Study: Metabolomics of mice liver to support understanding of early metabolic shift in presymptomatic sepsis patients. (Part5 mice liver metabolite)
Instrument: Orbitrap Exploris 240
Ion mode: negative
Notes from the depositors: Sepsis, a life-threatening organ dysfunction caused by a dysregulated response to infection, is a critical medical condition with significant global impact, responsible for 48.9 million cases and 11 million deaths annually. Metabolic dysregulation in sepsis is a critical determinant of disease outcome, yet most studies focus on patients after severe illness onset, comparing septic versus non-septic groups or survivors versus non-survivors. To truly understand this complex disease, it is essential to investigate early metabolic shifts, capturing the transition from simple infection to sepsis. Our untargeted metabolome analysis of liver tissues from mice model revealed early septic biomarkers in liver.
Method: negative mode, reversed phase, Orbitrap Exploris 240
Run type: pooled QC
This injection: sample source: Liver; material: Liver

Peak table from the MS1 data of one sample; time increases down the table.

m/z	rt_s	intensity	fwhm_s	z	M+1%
349.903	602	4.8e4	150	-	-
619.767	602	4.7e4	106	-	-
464.803	602	4.5e4	52	-	-
124.891	602	4.2e4	5	-	-
376.119	602	3.9e4	3	-	-
328.099	603	2.7e5	4	1	18
390.098	603	8.4e4	3	-	-
102.934	603	7.5e4	5	-	-
500.279	603	7.0e4	5	-	-
341.076	603	6.5e4	5	-	-
549.073	603	4.2e4	3	-	-
672.780	604	3.9e4	49	-	-
507.835	604	3.8e4	7	-	-
219.950	605	1.1e5	5	-	-
309.857	605	4.6e4	156	-	-
468.816	605	4.3e4	10	-	-
365.884	605	4.0e4	35	-	-
149.004	605	3.8e4	26	-	-
274.960	606	4.0e4	17	-	-
556.817	606	5.5e4	44	-	-
227.901	606	4.8e4	130	-	-
426.829	606	4.1e4	13	-	-
102.934	608	8.0e4	4	-	-
384.874	608	4.6e4	22	-	-
182.902	609	4.9e4	28	-	-
219.951	610	1.1e5	9	-	-
305.870	610	4.4e4	11	-	-
257.920	612	4.9e4	112	-	-
191.946	612	3.8e4	9	-	-
690.750	613	4.0e4	14	-	-
462.878	614	8.9e4	64	-	-
178.904	615	3.9e4	14	-	-
223.901	616	1.3e5	9	-	-
102.934	616	7.3e4	13	-	-
201.867	616	5.4e4	23	-	-
131.944	616	5.1e4	35	-	-
86.947	616	4.4e4	4	-	-
251.938	616	3.8e4	20	-	-
165.894	616	3.8e4	8	-	-
678.797	617	4.0e4	15	-	-
